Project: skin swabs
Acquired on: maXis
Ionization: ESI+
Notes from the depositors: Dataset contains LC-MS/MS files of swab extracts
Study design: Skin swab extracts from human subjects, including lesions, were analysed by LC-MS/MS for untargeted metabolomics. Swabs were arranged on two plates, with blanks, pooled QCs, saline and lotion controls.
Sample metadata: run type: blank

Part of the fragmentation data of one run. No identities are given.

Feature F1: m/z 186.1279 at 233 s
mass/charge	height
114.9705	8
126.9549	8
127.0953	25
128.0988	5
144.9911	3
145.1032	43
146.1050	17
163.1150	76
164.1119	8
168.1018	19
169.1364	10
181.1280	20
186.1295	100

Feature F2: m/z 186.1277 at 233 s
mass/charge	height
75.0259	6
83.0881	8
90.0678	6
93.0309	6
99.0636	5
127.0935	9
143.9581	7
145.1057	41
163.0921	10
163.1162	100
163.9399	5
164.0039	7
164.1180	14
179.9818	8

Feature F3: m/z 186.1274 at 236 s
mass/charge	height
75.0260	7
114.9682	7
127.0953	10
129.1231	8
142.0844	9
143.9859	6
145.1055	44
146.1067	13
158.1060	7
163.1152	83
163.9376	7
164.1192	15
181.1285	5
186.1309	100

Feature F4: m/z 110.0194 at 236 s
mass/charge	height
77.0007	53
78.0528	10
87.0038	49
95.8656	9
99.0143	96
110.0202	100

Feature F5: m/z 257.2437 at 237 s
mass/charge	height
187.0289	100
198.0872	64

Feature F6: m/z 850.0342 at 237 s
mass/charge	height
186.1305	30
194.1122	31
228.1537	38
254.8383	41
269.1293	40
433.8700	36
586.6737	38
590.8503	37
608.0470	31
629.9228	37
797.7441	30
805.3742	37
807.9877	98
845.4400	100

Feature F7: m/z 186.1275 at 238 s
mass/charge	height
75.0266	16
117.9776	5
121.0679	8
127.0961	19
143.9609	6
144.9929	7
145.1047	50
146.1044	6
163.1164	78
163.9642	5
164.1208	20
168.1163	5
181.1205	7
186.1295	100

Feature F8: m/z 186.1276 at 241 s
mass/charge	height
84.9602	8
127.0914	29
128.9453	10
143.9609	9
145.1058	51
161.9765	4
163.1165	100
164.1178	15
167.0647	12
186.1304	86

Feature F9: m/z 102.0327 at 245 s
mass/charge	height
79.0197	21
79.5176	39
81.5224	56
86.0587	24
90.5298	100
90.6476	5

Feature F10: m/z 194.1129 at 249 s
mass/charge	height
139.4644	100
154.9826	77

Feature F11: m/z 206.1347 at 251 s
mass/charge	height
76.0773	5
84.9594	6
142.1276	7
160.1326	6
170.1254	8
188.1290	15
206.1371	100

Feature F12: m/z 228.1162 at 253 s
mass/charge	height
104.9434	13
185.1212	54
186.9548	100
187.0632	55
187.9592	60
206.8210	13

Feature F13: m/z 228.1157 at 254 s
mass/charge	height
124.9674	100
125.0579	87
128.9573	84
216.0729	28

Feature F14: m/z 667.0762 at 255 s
mass/charge	height
227.9298	12
228.1188	8
333.9268	8
351.9627	7
370.0516	8
461.7956	9
469.7357	10
507.7335	7
540.0031	7
622.0270	100
623.0497	14
624.0206	12
639.9609	6
649.4881	7

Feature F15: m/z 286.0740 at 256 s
mass/charge	height
95.0878	35
103.0735	27
184.1731	26
187.1144	18
190.8437	26
196.1776	18
201.9477	21
220.8031	14
228.1217	100
229.1289	19
232.8359	19
243.9099	16

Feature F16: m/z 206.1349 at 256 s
mass/charge	height
98.9935	3
102.0597	4
120.0480	1
131.0682	4
139.0082	1
170.1181	13
171.1267	5
186.9557	4
188.1264	7
188.9730	2
189.1331	4
193.1077	1
206.1382	100

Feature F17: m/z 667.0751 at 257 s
mass/charge	height
118.0890	8
288.9068	7
318.0879	8
331.9485	8
372.9665	7
467.6888	9
519.7398	7
558.0414	7
577.1114	8
621.9466	10
622.0300	100
623.0129	11
623.0428	18
624.0432	7

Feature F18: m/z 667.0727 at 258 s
mass/charge	height
244.0843	14
248.9178	15
264.9723	17
270.0089	15
315.0544	19
331.9518	14
375.9591	14
394.9708	13
413.9397	14
417.9544	18
567.6418	17
586.9320	13
622.0256	100
623.0311	15

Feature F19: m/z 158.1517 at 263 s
mass/charge	height
102.0898	84
140.1042	100

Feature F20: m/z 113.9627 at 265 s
mass/charge	height
108.9585	100

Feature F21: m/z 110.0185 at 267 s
mass/charge	height
87.0071	52
89.5053	44
91.6102	4
98.5128	100
99.5127	18
100.3387	17
110.0216	60

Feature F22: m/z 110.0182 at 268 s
mass/charge	height
86.0262	28
99.0119	40
110.0212	100

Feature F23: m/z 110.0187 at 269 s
mass/charge	height
87.0051	33
90.0068	58
97.9370	45
99.0150	100
100.0423	11
110.0223	48

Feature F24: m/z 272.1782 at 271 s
mass/charge	height
111.0802	37
137.0993	25
168.1067	27
195.1398	46
220.1411	21
255.1584	100

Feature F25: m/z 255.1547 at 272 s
mass/charge	height
97.9662	10
109.1042	20
137.0988	11
140.0802	17
152.1513	9
167.1424	13
177.1285	10
192.1539	12
195.1376	100
196.1327	9
212.2336	11

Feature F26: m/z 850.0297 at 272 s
mass/charge	height
219.9434	22
228.1141	28
341.7799	25
350.9301	18
439.4907	25
443.2262	17
674.6075	35
675.9753	26
709.0483	23
792.3083	31
808.0045	100
811.0124	29
817.8060	26
850.0413	33

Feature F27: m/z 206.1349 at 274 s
mass/charge	height
76.0762	26
102.0537	50
103.0779	33
158.1238	48
162.0462	30
170.1181	61
188.1278	100

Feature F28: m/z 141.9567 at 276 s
mass/charge	height
97.9668	53
112.9644	100
113.9615	97
131.9696	19

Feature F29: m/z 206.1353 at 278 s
mass/charge	height
121.0256	5
160.1296	5
188.1315	15
189.1364	2
206.1384	100

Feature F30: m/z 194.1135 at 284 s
mass/charge	height
80.9459	13
137.0725	5
141.0674	17
154.9667	23
158.1256	32
170.9584	7
194.1172	100

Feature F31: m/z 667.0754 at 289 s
mass/charge	height
170.9814	9
238.1244	11
352.9436	10
386.1800	12
413.9850	11
447.9129	10
473.8313	10
481.9540	10
604.8426	9
608.9647	10
622.0269	100
623.0252	15
625.6791	9
664.0588	12

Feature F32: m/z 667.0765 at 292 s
mass/charge	height
112.0898	16
228.1227	15
253.7816	21
269.1356	14
311.9545	18
349.9620	25
355.0325	14
420.8119	13
471.8716	16
539.9976	15
572.3999	14
590.0726	20
622.0262	100
623.0352	24

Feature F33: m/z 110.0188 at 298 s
mass/charge	height
77.5001	24
89.5080	51
98.5124	100
99.0124	25
110.0202	51

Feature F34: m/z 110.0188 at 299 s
mass/charge	height
89.5078	53
89.9364	18
98.5124	85
99.0153	18
99.5135	22
110.0210	100

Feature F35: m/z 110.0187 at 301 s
mass/charge	height
77.9966	100
87.0050	49
98.8537	9
110.0224	95

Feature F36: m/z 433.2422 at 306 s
mass/charge	height
121.1398	4
142.8952	4
173.0777	21
226.9431	9
228.1216	100
258.8487	21
303.7843	14
321.2208	11
323.8012	16
383.1705	11
388.9551	15
393.2126	8

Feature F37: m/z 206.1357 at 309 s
mass/charge	height
102.0579	46
169.1067	33
170.1135	54
188.1317	100

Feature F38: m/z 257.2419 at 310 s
mass/charge	height
102.1292	26
107.0839	32
223.0436	11
240.2637	10
252.9228	31
252.9909	9
257.2447	100

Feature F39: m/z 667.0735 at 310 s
mass/charge	height
245.9448	12
288.9314	9
323.8826	10
415.9704	10
431.3512	12
448.7993	11
462.8356	10
514.8883	9
535.0936	10
558.0427	15
561.6925	9
622.0265	100
623.0380	8
665.0030	31

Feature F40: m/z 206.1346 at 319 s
mass/charge	height
76.0756	4
170.1187	9
171.1213	5
188.1270	13
204.0662	1
206.1382	100

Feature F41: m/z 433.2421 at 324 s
mass/charge	height
144.1549	8
228.1233	100
329.2231	33
338.0389	8
341.0450	9
347.1997	31
372.9023	26
392.9331	14
393.2432	12
430.3220	23
431.4636	5

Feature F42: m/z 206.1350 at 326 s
mass/charge	height
76.0789	8
102.0547	4
163.0092	5
170.1196	10
188.1280	11
189.1432	1
206.1389	100

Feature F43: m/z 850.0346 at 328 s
mass/charge	height
199.0132	23
234.9651	23
300.9276	25
340.8567	24
365.0414	20
452.9123	32
470.2632	23
576.9219	31
631.9399	21
635.9770	20
683.6996	23
744.7350	21
792.3394	21
807.9984	100

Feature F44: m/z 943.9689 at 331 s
mass/charge	height
164.9261	51
228.1331	73
305.1448	56
313.0202	45
325.0994	39
341.2078	82
348.0682	59
422.1862	43
640.8398	59
663.6746	100
669.9690	39
819.3185	54
880.9845	41
940.5116	55

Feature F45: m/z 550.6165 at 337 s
mass/charge	height
183.0496	89
228.1159	97
310.7532	72
312.9745	54
324.9212	52
341.2364	56
348.0789	38
369.0415	48
433.9413	51
470.1992	77
484.6848	46
514.8123	73
522.1215	100
540.9521	39

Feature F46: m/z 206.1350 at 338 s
mass/charge	height
76.0760	3
80.9460	3
102.0460	3
113.0584	3
142.1035	3
154.8058	1
170.1223	10
179.0965	4
188.1299	14
206.1390	100

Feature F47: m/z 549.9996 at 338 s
mass/charge	height
89.0627	64
154.0541	73
182.0858	34
298.3521	75
303.1116	45
315.9312	39
367.1478	39
513.8596	29
517.1144	38
526.9880	100
530.2485	45
538.4933	43
539.4949	47
550.0026	36

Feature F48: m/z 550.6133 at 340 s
mass/charge	height
228.1202	60
300.9075	54
317.1440	48
415.9897	49
454.9300	50
465.0523	50
497.7451	39
509.9717	77
510.1292	54
525.9794	43
527.9724	63
534.2636	37
546.3719	57
548.6158	100

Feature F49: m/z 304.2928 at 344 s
mass/charge	height
174.9560	83
180.1381	13
212.1825	31
213.2402	100
281.8528	23

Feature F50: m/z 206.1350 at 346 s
mass/charge	height
102.0563	7
124.0796	5
179.0916	3
186.9622	3
188.1315	11
189.1295	3
206.1382	100

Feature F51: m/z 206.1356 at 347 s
mass/charge	height
170.1202	47
188.1250	100

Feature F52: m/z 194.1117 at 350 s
mass/charge	height
124.0395	94
135.0420	87
147.0927	72
151.9429	32
152.1174	100

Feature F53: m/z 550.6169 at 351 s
mass/charge	height
83.0180	59
90.9019	78
191.9298	49
213.1253	71
228.1228	49
242.0494	53
285.0717	66
296.3348	60
298.3452	100
493.5722	71
509.5767	52
511.1304	66
538.4974	53
539.4997	45

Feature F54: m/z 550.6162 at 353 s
mass/charge	height
171.9496	63
228.1173	34
263.9376	71
291.8343	53
296.2020	43
296.3410	36
299.3434	41
305.8498	53
371.1581	62
440.9986	73
494.1615	38
526.9957	43
529.0365	39
548.6132	100

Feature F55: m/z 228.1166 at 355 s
mass/charge	height
132.9012	58
145.9303	54
174.1043	80
181.9608	27
186.9531	100
206.0293	39
209.1917	66

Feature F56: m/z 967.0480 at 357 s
mass/charge	height
208.8533	21
228.1178	59
266.0845	23
457.1217	26
515.3543	16
563.9925	17
569.0988	21
574.9917	19
618.7953	21
737.0568	21
880.9554	16
915.0082	21
922.0114	100
923.0244	40

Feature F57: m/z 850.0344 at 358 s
mass/charge	height
228.1208	23
308.9529	15
397.1064	15
400.8256	14
407.7039	18
465.2888	23
561.7227	12
569.1113	13
655.9645	15
675.9802	18
765.6544	13
790.9754	16
808.0153	100
810.0102	19

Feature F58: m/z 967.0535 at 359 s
mass/charge	height
285.2279	9
321.0897	8
496.8790	8
546.0110	10
677.9702	6
767.6730	8
774.6553	6
822.0049	7
867.9793	8
872.1688	9
922.0026	100
923.0228	6
944.2365	7
953.5906	19

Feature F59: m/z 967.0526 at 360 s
mass/charge	height
308.7628	12
375.1307	12
413.0710	15
453.9521	13
491.1136	17
523.8358	13
527.9853	20
670.0703	13
727.0287	12
807.9827	16
922.0074	100
923.0012	21
924.0226	15
925.0063	13

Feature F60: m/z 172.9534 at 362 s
mass/charge	height
90.9042	21
103.0710	20
114.0904	19
130.9339	27
131.9331	100
156.1420	25
